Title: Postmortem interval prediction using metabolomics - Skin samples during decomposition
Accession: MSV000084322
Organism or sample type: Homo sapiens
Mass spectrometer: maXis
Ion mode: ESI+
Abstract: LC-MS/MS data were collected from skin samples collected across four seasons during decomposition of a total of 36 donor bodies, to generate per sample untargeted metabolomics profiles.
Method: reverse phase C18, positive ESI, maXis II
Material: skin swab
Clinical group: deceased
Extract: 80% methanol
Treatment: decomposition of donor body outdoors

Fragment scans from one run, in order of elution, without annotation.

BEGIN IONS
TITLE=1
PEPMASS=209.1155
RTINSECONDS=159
93.075 8
99.047 5
105.030 9
123.082 4
125.099 6
126.094 5
128.037 5
133.103 7
135.105 6
148.076 3
148.993 5
149.061 28
150.086 8
151.112 4
173.088 5
175.151 5
187.067 3
190.047 6
191.140 17
193.125 7
209.113 100
END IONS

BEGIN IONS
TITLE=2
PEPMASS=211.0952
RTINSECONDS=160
99.038 17
105.033 20
105.070 11
136.082 10
145.013 14
148.971 11
149.038 19
149.061 98
150.063 62
151.125 12
153.085 18
162.006 8
177.066 9
181.090 5
193.171 11
194.070 9
194.200 7
209.116 18
211.092 100
END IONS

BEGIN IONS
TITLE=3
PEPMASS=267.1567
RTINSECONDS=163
93.070 4
101.966 3
153.094 5
155.111 4
159.070 3
159.079 4
171.992 3
172.063 4
173.062 3
189.095 4
202.044 3
205.116 4
209.099 4
219.112 4
221.160 3
232.136 3
237.109 3
249.106 35
250.107 10
251.131 6
265.132 5
267.153 100
END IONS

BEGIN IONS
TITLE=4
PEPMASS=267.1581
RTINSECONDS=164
79.058 4
90.948 5
108.085 4
159.082 4
163.153 5
173.096 5
177.174 4
183.079 5
191.102 4
193.137 4
203.061 5
209.117 6
209.152 5
218.095 5
221.126 5
237.115 5
249.072 5
249.113 19
249.148 12
255.089 4
265.138 6
267.155 100
END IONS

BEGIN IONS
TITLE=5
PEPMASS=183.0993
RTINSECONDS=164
80.035 27
109.058 29
137.096 29
142.955 21
159.972 19
161.971 29
164.074 24
164.112 28
166.135 18
167.107 38
177.980 19
183.098 100
END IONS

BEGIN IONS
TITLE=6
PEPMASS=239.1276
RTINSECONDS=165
99.032 26
99.062 7
105.032 19
125.062 26
161.068 16
163.034 26
163.073 100
164.077 37
181.132 22
188.069 25
221.123 18
223.132 30
225.075 23
239.124 100
END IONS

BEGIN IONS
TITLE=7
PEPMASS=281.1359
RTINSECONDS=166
93.070 4
95.085 6
101.063 4
105.037 4
111.118 4
113.099 5
123.045 7
137.137 5
138.055 4
163.026 3
168.024 4
181.137 4
185.156 5
205.050 5
229.970 5
245.230 4
251.081 4
265.132 6
265.195 5
265.247 7
279.163 4
281.137 100
END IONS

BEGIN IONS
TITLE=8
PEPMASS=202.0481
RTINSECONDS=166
111.078 4
125.100 3
143.100 10
144.115 9
159.124 13
182.042 10
202.051 100
END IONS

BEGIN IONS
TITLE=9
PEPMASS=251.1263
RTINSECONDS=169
133.101 3
145.085 2
157.097 4
159.085 5
162.064 3
163.076 5
173.077 3
182.072 2
193.078 3
201.087 2
206.092 3
217.111 4
219.112 2
221.114 2
233.130 4
234.984 2
249.054 1
249.111 3
251.127 100
END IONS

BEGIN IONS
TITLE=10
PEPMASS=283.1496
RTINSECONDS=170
85.063 10
109.066 8
123.035 14
139.112 10
161.076 8
167.140 11
171.123 11
175.142 8
179.133 8
181.152 8
206.156 7
225.111 16
247.245 13
248.235 13
251.132 8
265.140 39
265.252 14
266.140 10
267.250 9
281.112 19
281.133 17
283.154 100
END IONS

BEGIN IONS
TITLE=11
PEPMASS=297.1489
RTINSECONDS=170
105.071 58
165.125 44
168.006 42
175.982 48
184.117 61
198.056 52
206.069 52
211.069 59
235.063 44
237.095 67
238.078 42
239.096 50
246.098 49
255.090 45
256.069 57
261.118 100
263.189 74
277.105 53
279.121 94
279.144 96
295.107 63
295.156 87
END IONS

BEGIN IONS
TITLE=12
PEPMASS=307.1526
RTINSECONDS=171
99.039 14
105.019 10
105.037 15
123.119 12
163.065 13
170.046 11
170.999 11
190.007 12
194.131 9
223.115 9
224.109 9
233.071 16
251.102 11
259.053 17
260.098 12
261.046 11
264.109 11
265.137 12
289.087 13
305.138 19
305.211 9
307.151 100
END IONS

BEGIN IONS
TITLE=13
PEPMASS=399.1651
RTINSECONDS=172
128.011 13
147.049 9
151.066 10
163.008 10
163.039 11
173.085 21
175.054 12
181.047 13
181.089 13
185.109 10
197.081 11
201.085 11
207.098 10
214.016 11
228.085 11
233.117 50
234.064 11
251.083 19
251.127 100
294.014 11
311.175 15
397.207 14
END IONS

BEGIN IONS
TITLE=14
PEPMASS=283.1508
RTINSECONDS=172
98.976 11
101.058 21
123.041 35
135.114 10
152.981 11
159.120 12
167.072 16
175.982 9
181.047 30
218.108 11
223.255 9
225.107 16
226.037 12
237.032 21
253.086 9
265.056 14
265.259 10
266.138 11
273.039 11
281.142 14
281.164 17
283.150 100
END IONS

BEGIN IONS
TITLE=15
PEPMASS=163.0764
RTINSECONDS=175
89.060 55
101.093 43
105.035 34
107.026 27
107.069 30
108.074 25
163.080 100
END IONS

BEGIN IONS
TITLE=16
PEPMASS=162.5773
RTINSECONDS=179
89.053 22
102.061 28
104.986 24
105.032 100
107.049 33
107.074 21
133.060 24
142.066 27
145.014 29
145.125 13
159.996 19
END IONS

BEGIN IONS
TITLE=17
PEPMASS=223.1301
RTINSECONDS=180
99.080 4
133.018 4
147.121 3
159.119 4
163.109 5
164.073 4
179.097 4
182.986 4
187.090 4
191.071 4
207.121 2
220.821 3
221.110 1
223.131 100
END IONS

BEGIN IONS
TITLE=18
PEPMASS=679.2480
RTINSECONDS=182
204.112 3
208.069 3
337.103 61
338.084 6
363.111 4
363.177 6
365.135 100
365.211 3
366.096 7
366.139 20
367.143 5
467.126 3
END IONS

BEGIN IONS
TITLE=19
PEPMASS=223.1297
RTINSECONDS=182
83.029 5
91.036 5
95.081 6
113.093 7
149.982 3
167.090 5
171.047 7
181.083 6
197.182 4
205.083 7
207.096 3
207.129 7
223.129 100
END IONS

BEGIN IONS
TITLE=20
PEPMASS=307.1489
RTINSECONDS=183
113.093 6
115.063 6
127.114 4
173.063 5
245.138 5
246.044 2
249.148 5
252.211 5
253.045 4
265.135 3
269.204 8
287.099 5
289.119 4
290.121 4
293.132 3
305.071 6
305.141 13
305.167 5
305.299 6
307.153 100
END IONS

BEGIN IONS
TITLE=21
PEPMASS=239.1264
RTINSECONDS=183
94.068 14
95.085 31
105.033 28
116.878 11
123.122 15
139.114 13
153.059 10
163.078 100
164.078 11
174.107 15
175.064 15
177.055 30
181.040 13
181.102 10
187.073 18
195.139 14
204.117 13
209.092 9
215.027 12
221.123 16
222.073 10
223.172 19
END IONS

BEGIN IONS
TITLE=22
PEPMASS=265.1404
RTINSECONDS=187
95.050 1
97.063 1
117.071 1
149.098 1
169.040 1
173.115 1
174.062 1
185.132 1
190.059 1
191.105 1
203.071 2
205.087 2
207.139 1
209.115 2
209.136 1
217.073 1
223.069 1
229.145 2
247.139 1
249.113 4
249.151 2
265.140 100
END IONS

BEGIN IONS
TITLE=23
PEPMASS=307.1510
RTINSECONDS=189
125.089 60
161.085 40
166.127 14
181.046 61
185.076 65
209.137 42
223.147 61
247.063 58
261.017 45
263.145 52
273.157 48
288.182 68
289.132 67
291.158 51
305.132 100
END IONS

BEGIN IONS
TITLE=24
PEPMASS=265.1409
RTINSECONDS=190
99.081 3
149.062 3
158.077 3
160.984 3
170.995 4
173.049 1
174.970 3
176.078 1
185.065 3
190.062 2
198.103 2
205.083 3
207.126 3
207.150 3
223.090 3
230.084 1
247.169 2
248.161 2
249.108 6
249.135 9
263.125 1
265.139 100
END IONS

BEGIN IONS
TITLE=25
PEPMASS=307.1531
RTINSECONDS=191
87.041 10
158.990 6
181.122 7
202.118 7
203.062 7
203.101 11
238.043 6
249.149 6
251.127 14
261.069 10
267.090 6
270.153 7
284.001 6
284.972 7
285.031 6
285.177 10
287.109 10
290.095 10
291.160 6
301.082 9
305.120 12
307.152 100
END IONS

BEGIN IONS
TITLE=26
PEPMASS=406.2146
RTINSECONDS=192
89.052 50
133.080 46
149.061 55
161.121 60
166.084 61
169.004 62
177.046 73
195.059 59
209.063 60
225.109 51
231.103 64
233.043 45
233.078 100
247.097 64
269.094 50
284.181 50
303.147 61
337.075 50
341.185 43
346.131 79
351.240 50
403.988 49
END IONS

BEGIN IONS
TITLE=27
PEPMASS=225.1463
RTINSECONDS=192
97.942 10
99.049 16
107.088 9
109.091 7
125.062 6
125.104 9
134.116 8
161.090 5
163.114 12
179.093 7
191.101 5
199.050 6
206.101 11
207.077 8
207.137 10
207.176 7
208.143 5
209.074 10
209.111 7
209.125 8
225.145 100
END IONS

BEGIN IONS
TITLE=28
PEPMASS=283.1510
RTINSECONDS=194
105.037 15
121.027 11
123.124 13
129.089 13
142.072 15
149.065 11
153.092 11
165.044 11
171.981 11
181.125 16
191.161 14
195.171 18
197.012 12
199.048 12
222.997 11
247.260 11
253.093 11
261.028 14
263.090 12
265.097 23
265.255 35
283.150 100
END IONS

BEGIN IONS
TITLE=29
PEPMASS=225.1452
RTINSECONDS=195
137.072 6
149.094 5
163.103 6
167.107 5
180.999 6
183.101 7
189.092 5
207.099 13
207.140 14
208.124 4
209.103 6
209.151 8
210.092 2
210.212 3
211.077 6
225.145 100
END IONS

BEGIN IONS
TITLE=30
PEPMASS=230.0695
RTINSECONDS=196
104.993 5
105.031 75
106.039 13
149.061 26
150.036 12
150.066 27
160.990 20
163.029 21
179.001 18
182.989 7
184.172 5
197.010 61
198.011 16
204.027 6
207.050 32
211.083 6
211.097 8
212.096 21
213.106 9
215.022 74
216.029 9
230.068 100
END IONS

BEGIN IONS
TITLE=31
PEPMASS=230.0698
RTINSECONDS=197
105.033 100
106.038 16
149.060 14
150.064 23
151.067 6
160.993 28
162.996 4
163.030 8
178.964 5
179.002 5
181.042 6
197.012 22
207.053 17
212.091 8
212.108 6
213.095 8
213.154 6
214.969 9
215.025 70
216.021 7
225.072 7
230.068 44
END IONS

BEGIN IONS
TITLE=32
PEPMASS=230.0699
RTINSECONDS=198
105.033 100
135.113 9
149.064 20
150.064 30
153.123 9
163.028 10
164.028 11
179.002 15
181.020 11
181.043 16
183.133 12
195.132 31
197.008 33
207.053 10
209.050 10
211.030 12
211.104 13
212.099 39
215.024 34
225.026 9
225.061 10
230.069 72
END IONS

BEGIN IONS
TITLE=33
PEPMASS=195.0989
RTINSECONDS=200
109.066 8
135.040 5
151.965 6
153.122 5
167.108 4
176.146 5
177.130 6
195.098 100
END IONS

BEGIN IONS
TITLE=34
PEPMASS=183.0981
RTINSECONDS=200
90.106 7
93.074 5
96.098 2
97.992 6
127.070 7
137.088 11
137.132 5
140.998 5
159.970 14
161.103 3
164.087 3
165.060 2
165.130 10
166.138 4
167.113 3
177.979 6
183.099 100
END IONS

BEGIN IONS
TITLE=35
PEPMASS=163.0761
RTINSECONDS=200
97.035 12
105.032 35
106.031 15
107.075 10
126.096 7
160.033 13
163.073 100
END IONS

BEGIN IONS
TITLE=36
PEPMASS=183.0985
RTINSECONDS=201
97.865 17
99.114 71
117.999 71
137.142 40
141.128 47
141.956 38
141.981 71
147.082 68
159.923 16
159.954 64
159.971 87
161.103 75
165.095 73
165.114 100
165.132 96
170.055 64
178.983 40
END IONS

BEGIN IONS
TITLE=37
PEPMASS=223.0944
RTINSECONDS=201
105.028 94
155.974 64
159.972 16
165.094 100
181.156 49
187.144 93
189.091 63
189.106 86
205.122 40
206.935 66
END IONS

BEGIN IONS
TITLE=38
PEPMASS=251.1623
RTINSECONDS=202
77.005 4
113.072 2
116.077 4
123.111 4
150.102 5
153.096 3
154.039 5
163.094 4
167.108 5
179.109 5
192.072 3
193.080 2
220.069 6
225.056 3
229.066 5
229.144 1
230.043 6
235.109 4
246.023 4
249.140 6
251.162 100
END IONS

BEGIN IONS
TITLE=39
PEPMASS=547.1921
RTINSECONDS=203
233.079 11
337.104 100
338.108 17
END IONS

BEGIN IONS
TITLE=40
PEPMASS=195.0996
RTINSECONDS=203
135.122 86
160.993 98
173.056 73
178.209 25
179.126 84
191.055 100
END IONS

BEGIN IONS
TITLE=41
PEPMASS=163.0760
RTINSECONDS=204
105.033 96
105.919 11
106.037 19
163.079 100
END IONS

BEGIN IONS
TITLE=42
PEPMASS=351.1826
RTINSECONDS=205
133.014 21
189.030 20
209.062 19
217.077 22
235.097 100
249.111 19
251.062 16
251.125 18
277.102 47
277.191 17
288.151 21
293.130 29
293.160 19
297.202 20
303.099 16
304.132 22
333.204 41
335.169 22
348.964 18
349.126 22
349.173 46
349.203 45
END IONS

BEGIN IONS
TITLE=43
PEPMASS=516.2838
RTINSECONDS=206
133.085 29
175.092 24
193.156 29
207.051 27
211.123 28
211.166 59
212.186 27
233.077 48
249.108 36
276.163 28
277.104 57
288.126 27
299.134 27
303.022 25
305.135 43
308.152 38
310.956 24
365.076 26
499.133 25
505.318 32
514.319 34
516.278 100
END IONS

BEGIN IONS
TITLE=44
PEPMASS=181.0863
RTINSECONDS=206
97.030 18
97.060 19
97.968 21
105.032 100
105.104 5
106.027 12
121.032 20
123.023 13
123.041 31
134.017 19
157.976 13
163.056 12
179.003 11
181.083 80
END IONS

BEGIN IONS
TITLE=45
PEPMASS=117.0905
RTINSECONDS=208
89.056 13
117.090 100
END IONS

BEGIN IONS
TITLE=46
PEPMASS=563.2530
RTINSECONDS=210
177.107 10
181.048 9
233.084 9
249.143 9
284.273 9
322.156 10
323.124 12
325.135 11
337.006 13
337.101 100
338.089 12
338.113 22
349.199 9
353.198 13
365.138 22
405.190 9
461.165 9
464.266 10
560.236 9
560.319 36
560.803 27
561.322 9
END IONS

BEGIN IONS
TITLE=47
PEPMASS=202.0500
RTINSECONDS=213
138.137 7
141.085 12
183.111 14
187.128 13
202.048 100
END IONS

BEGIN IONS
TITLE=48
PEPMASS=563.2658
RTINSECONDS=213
93.074 6
117.092 7
127.078 5
131.027 6
133.093 7
177.113 17
221.146 12
231.067 5
233.083 5
249.148 32
250.153 10
251.158 12
261.098 8
265.061 5
335.184 5
337.030 20
337.107 100
338.102 19
339.073 5
351.137 5
379.200 5
389.174 5
END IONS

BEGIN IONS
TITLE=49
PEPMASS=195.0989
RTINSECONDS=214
162.061 10
195.101 100
END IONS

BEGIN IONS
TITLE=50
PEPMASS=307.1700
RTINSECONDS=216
105.066 40
107.050 100
119.087 39
125.099 36
127.072 39
131.051 29
133.050 35
133.068 29
133.105 32
135.079 32
147.083 47
159.082 66
175.100 29
183.102 54
191.135 26
213.127 53
253.114 40
256.096 34
263.207 27
305.091 35
305.129 32
305.183 28
END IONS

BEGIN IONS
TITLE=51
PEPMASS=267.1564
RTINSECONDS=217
115.073 2
123.042 7
124.031 6
131.084 4
147.986 3
183.126 3
188.099 5
209.118 4
209.160 4
222.155 3
223.101 3
223.190 3
230.124 3
231.108 3
233.129 3
247.923 3
249.106 6
249.150 7
249.191 5
251.151 3
265.140 9
267.155 100
END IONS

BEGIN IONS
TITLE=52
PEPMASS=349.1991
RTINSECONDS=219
144.091 7
175.094 7
181.049 6
183.094 6
195.105 9
211.143 11
215.029 6
233.158 6
256.035 6
261.159 8
273.190 5
276.210 6
284.174 8
295.194 6
312.162 6
315.112 9
326.083 7
331.180 8
332.184 9
347.158 12
347.184 6
349.200 100
END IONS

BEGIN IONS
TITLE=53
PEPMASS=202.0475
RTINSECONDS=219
87.047 16
109.100 11
113.059 7
123.082 9
129.060 13
150.935 10
155.039 12
158.079 12
169.086 6
202.050 100
END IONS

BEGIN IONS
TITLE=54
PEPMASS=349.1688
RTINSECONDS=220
123.039 60
128.070 69
171.098 57
179.113 54
185.135 41
190.125 50
206.087 40
242.186 51
247.105 49
253.110 43
268.200 44
271.084 54
277.078 38
277.202 49
283.088 39
285.034 45
288.089 69
301.104 100
318.217 60
333.233 44
347.109 99
347.181 64
END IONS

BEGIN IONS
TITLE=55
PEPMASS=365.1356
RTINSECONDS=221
111.072 2
115.071 2
117.096 2
123.028 1
149.062 2
157.116 2
175.128 2
205.159 2
238.104 2
241.000 2
249.107 2
251.110 2
261.086 2
261.115 2
283.021 1
294.072 2
315.062 2
347.241 2
353.116 2
363.093 2
363.175 5
365.136 100
END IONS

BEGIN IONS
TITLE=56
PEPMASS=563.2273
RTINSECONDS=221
107.047 7
147.023 5
161.006 5
247.064 6
249.100 9
249.124 7
249.153 21
251.129 6
262.106 6
287.125 6
293.167 6
301.142 9
336.975 6
337.043 11
337.101 100
337.170 9
338.091 8
339.181 6
340.071 6
366.133 7
375.162 6
563.233 15
END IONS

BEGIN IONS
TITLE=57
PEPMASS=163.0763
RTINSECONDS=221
105.017 18
105.033 83
139.973 4
163.078 100
END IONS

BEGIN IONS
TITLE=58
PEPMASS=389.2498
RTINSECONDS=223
105.035 9
124.009 7
167.033 12
184.128 9
192.049 8
215.069 26
217.079 56
219.084 7
269.124 8
280.052 8
285.086 9
290.219 8
292.681 8
295.096 9
305.075 9
319.101 9
337.116 15
352.125 12
369.138 17
387.189 18
387.229 15
389.251 100
END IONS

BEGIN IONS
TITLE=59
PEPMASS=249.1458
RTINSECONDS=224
141.079 5
151.108 5
180.069 8
185.120 2
247.089 8
249.144 100
END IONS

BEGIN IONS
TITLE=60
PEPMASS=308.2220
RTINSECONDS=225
93.070 21
119.058 19
127.072 19
127.115 34
153.096 22
161.092 17
179.115 15
221.159 16
227.171 19
228.035 13
229.199 28
230.163 23
237.079 11
255.100 22
265.143 16
268.062 15
273.193 19
289.144 19
290.146 24
290.211 16
291.200 40
308.218 100
END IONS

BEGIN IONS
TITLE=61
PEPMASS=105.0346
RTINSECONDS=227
104.988 12
105.006 10
105.036 100
105.077 11
END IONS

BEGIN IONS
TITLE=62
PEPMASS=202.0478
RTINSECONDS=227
81.064 8
85.098 7
96.092 10
118.971 10
159.113 8
167.070 7
179.969 10
181.034 7
182.112 12
202.047 100
END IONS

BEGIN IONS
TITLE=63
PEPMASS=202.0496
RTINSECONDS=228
185.119 100
197.042 70
198.997 76
END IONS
